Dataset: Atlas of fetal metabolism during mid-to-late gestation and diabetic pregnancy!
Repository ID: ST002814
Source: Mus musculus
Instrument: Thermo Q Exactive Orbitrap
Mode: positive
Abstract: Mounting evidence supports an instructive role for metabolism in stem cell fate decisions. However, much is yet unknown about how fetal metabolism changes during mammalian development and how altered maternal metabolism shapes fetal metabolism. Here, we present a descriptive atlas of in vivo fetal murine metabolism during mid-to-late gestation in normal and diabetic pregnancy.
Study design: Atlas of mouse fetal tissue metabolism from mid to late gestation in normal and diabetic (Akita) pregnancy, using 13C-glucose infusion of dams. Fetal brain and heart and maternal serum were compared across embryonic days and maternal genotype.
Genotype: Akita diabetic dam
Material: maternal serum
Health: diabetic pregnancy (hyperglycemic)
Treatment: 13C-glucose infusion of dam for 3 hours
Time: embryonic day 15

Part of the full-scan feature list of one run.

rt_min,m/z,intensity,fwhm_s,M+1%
7.00,229.1173,1.7e5,50,-
7.00,156.0676,1.6e5,28,-
7.00,502.1428,1.5e5,22,-
7.00,198.1278,1.3e5,43,-
7.00,156.0617,1.2e5,19,-
7.00,82.0523,1.2e5,22,-
7.00,183.0960,1.2e5,61,-
7.00,293.0965,8.5e4,40,-
7.00,602.1864,7.2e4,13,-
7.00,491.1860,7.1e4,15,-
7.00,337.1224,6.9e4,16,-
7.00,303.1375,6.5e4,25,-
7.00,306.0601,6.3e4,15,-
7.00,493.1986,5.6e4,13,-
7.00,263.0725,5.1e4,19,-
7.05,397.1198,3.1e5,22,-
7.05,307.0249,2.9e5,31,-
7.05,405.0667,2.6e5,22,-
7.05,494.1958,2.6e5,19,-
7.05,120.0689,2.4e5,28,-
7.05,231.0967,2.0e5,31,-
7.05,306.1474,1.8e5,22,-
7.05,203.1132,1.7e5,55,-
7.05,174.0866,1.5e5,31,-
7.05,132.0252,1.3e5,24,-
7.05,182.0928,1.3e5,61,-
7.05,487.1793,1.2e5,15,-
7.05,407.0734,9.6e4,28,-
7.05,120.0711,9.3e4,25,-
7.05,302.1338,9.1e4,22,-
7.05,304.1488,9.0e4,19,-
7.05,120.0481,8.9e4,15,-
7.05,386.1243,8.0e4,25,-
7.05,308.1130,7.5e4,22,-
7.05,202.9746,6.7e4,34,-
7.05,218.1491,5.9e4,19,-
7.05,185.1027,4.5e4,22,-
7.05,410.1205,4.4e4,13,-
7.05,111.0552,3.7e4,15,-
7.10,156.0262,3.1e5,19,-
7.10,389.1341,2.7e5,28,20
7.10,162.0755,2.4e5,46,-
7.10,390.1036,1.8e5,19,-
7.10,156.1028,1.7e5,24,-
7.10,156.0847,1.5e5,25,-
7.10,233.1122,1.5e5,28,-
7.10,120.0826,1.2e5,22,-
7.10,250.0982,1.1e5,28,-
7.10,156.0867,1.1e5,22,-
7.10,86.0603,1.0e5,43,-
7.10,343.1519,9.4e4,18,-
7.10,394.1097,9.4e4,25,-
7.10,120.0836,8.6e4,19,-
7.10,396.1244,7.5e4,19,-
7.10,106.0862,6.2e4,28,-
7.15,245.0791,3.4e5,15,-
7.15,290.0985,2.4e5,24,-
7.15,90.0776,1.7e5,18,-
7.15,156.0504,1.4e5,27,-
7.15,225.0456,1.4e5,34,-
7.15,281.0285,8.6e4,15,-
7.15,203.0830,7.6e4,25,-
7.15,203.1283,7.1e4,25,-
7.15,168.0957,5.6e4,28,-
7.15,258.1534,5.5e4,15,-
7.15,283.0403,4.5e4,12,-
7.20,458.1651,2.9e5,27,46
7.20,208.0686,1.6e5,31,-
7.20,464.1852,1.6e5,24,-
7.20,275.1336,1.1e5,15,-
7.20,461.1752,9.2e4,30,-
7.20,796.2353,8.7e4,24,-
7.20,374.0902,7.5e4,12,-
7.20,457.1686,7.5e4,21,-
7.20,279.1471,6.5e4,15,-
7.20,91.0521,6.3e4,21,-
7.20,301.1412,5.8e4,31,-
7.25,132.0859,2.7e5,27,-
7.25,90.0322,1.8e5,21,-
7.25,312.1377,1.7e5,30,-
7.25,263.1450,1.7e5,27,-
7.25,218.0788,1.3e5,27,-
7.25,90.0654,1.3e5,21,-
7.25,314.1448,9.9e4,52,-
7.25,618.1795,9.5e4,95,-
7.25,164.0911,4.8e4,37,-
7.30,386.1441,3.5e5,42,25
7.30,376.0493,3.1e5,24,-
7.30,263.1225,2.8e5,21,-
7.30,398.0314,2.8e5,27,-
7.30,465.0966,2.7e5,24,-
7.30,156.0958,2.7e5,24,-
7.30,773.0731,2.3e5,21,-
7.30,501.0633,2.2e5,24,-
7.30,129.0655,2.1e5,30,-
7.30,392.1644,1.6e5,42,-
7.30,90.0459,1.5e5,18,-
7.30,626.0773,1.4e5,21,-
7.30,590.1105,1.3e5,21,-
7.30,385.1480,9.2e4,39,-
7.30,85.0287,7.4e4,46,-
7.30,151.0691,7.1e4,43,-
7.30,648.0581,6.3e4,18,-
7.30,127.0210,5.7e4,21,-
7.36,132.0830,3.5e5,30,-
7.36,523.0454,2.9e5,27,-
7.36,114.0660,2.7e5,33,-
7.36,130.0880,2.0e5,12,-
7.36,108.0113,1.9e5,30,-
7.36,130.0539,1.2e5,33,-
7.36,253.0312,1.1e5,24,-
7.36,126.0370,6.8e4,24,-
7.36,225.1223,6.6e4,18,-
7.36,494.1322,5.9e4,24,-
7.36,393.0758,5.8e4,15,-
7.36,705.2203,5.7e4,24,-
7.36,131.0812,4.7e4,27,-
7.41,343.1629,9.0e4,30,-
7.41,72.0555,6.9e4,18,-
7.41,147.0439,5.9e4,18,-
7.45,147.0857,3.3e5,30,-
7.45,130.0327,3.0e5,27,-
7.45,132.0889,2.5e5,21,-
7.45,132.0845,2.3e5,30,-
7.45,110.0270,1.8e5,30,-
7.45,130.0547,1.6e5,18,-
7.45,149.0620,1.3e5,24,-
7.45,273.0171,9.6e4,27,-
7.45,518.0897,7.3e4,18,-
7.45,775.0701,5.3e4,12,-
7.50,204.0858,2.5e5,30,-
7.50,132.0875,2.5e5,27,-
7.50,148.1260,1.9e5,24,-
7.50,127.0249,1.7e5,27,-
7.50,131.0467,1.0e5,24,-
7.50,161.0914,8.1e4,21,-
7.50,353.1539,7.7e4,18,-
7.50,185.0316,7.1e4,12,-
7.50,311.1221,6.6e4,21,-
7.50,126.0593,6.3e4,21,-
7.50,217.1287,5.2e4,18,-
7.55,147.0662,3.1e5,24,-
7.55,762.2425,2.9e5,20,52
7.55,130.0112,2.8e5,20,-
7.55,171.0758,2.6e5,30,-
7.55,389.1148,2.4e5,15,-
7.55,515.1867,2.0e5,24,51
7.55,155.0419,1.8e5,15,-
7.55,189.1226,1.4e5,27,-
7.55,268.1014,1.2e5,21,-
7.55,970.3607,1.1e5,33,-
7.55,173.0914,9.3e4,18,-
7.55,146.0918,8.3e4,18,-
7.55,163.9771,7.9e4,30,-
7.55,86.0513,4.9e4,18,-
7.60,147.0609,2.9e5,27,-
7.60,239.0627,2.8e5,15,-
7.60,130.0099,2.8e5,30,-
7.60,130.0654,2.7e5,30,-
7.60,521.2069,9.7e4,24,-
7.60,163.0707,9.4e4,15,-
7.60,295.1124,8.5e4,24,-
7.60,329.0939,7.5e4,12,-
7.60,130.0701,5.9e4,18,-
7.60,130.0563,5.7e4,12,-
7.65,358.1625,2.8e5,24,-
7.65,208.1174,2.0e5,33,-
7.65,227.1130,1.0e5,24,-
7.65,161.1277,6.0e4,18,-
7.70,250.1044,1.8e5,12,-
7.70,116.0706,1.6e5,24,-
7.70,345.0588,1.0e5,12,-
7.75,421.0746,3.2e5,18,-
7.75,265.0225,1.4e5,18,-
7.75,515.0992,1.0e5,12,-
7.75,463.0963,7.3e4,12,-
7.75,163.1323,6.7e4,104,-
7.80,256.0570,3.4e5,18,-
7.80,331.5451,3.0e5,18,-
7.80,172.0599,3.0e5,21,-
7.80,189.0864,2.6e5,27,-
7.80,547.1172,2.4e5,18,-
7.80,991.1154,2.0e5,18,-
7.80,271.5692,1.6e5,27,-
7.80,826.5992,1.5e5,15,-
7.80,166.0255,8.7e4,15,-
7.80,400.2427,8.0e4,110,-
7.80,143.1175,6.3e4,12,-
7.80,136.0212,5.8e4,107,-
7.85,331.0168,2.6e5,24,-
7.85,339.0339,2.3e5,21,-
7.85,330.9604,1.8e5,21,-
7.85,287.0535,1.6e5,24,-
7.85,464.0808,1.3e5,18,-
7.85,276.1949,1.0e5,104,-
7.85,193.0805,9.2e4,18,-
7.85,73.5643,7.5e4,15,-
7.90,898.9148,3.3e5,18,78
7.90,623.1334,3.1e5,21,26
7.90,665.0721,3.1e5,18,27
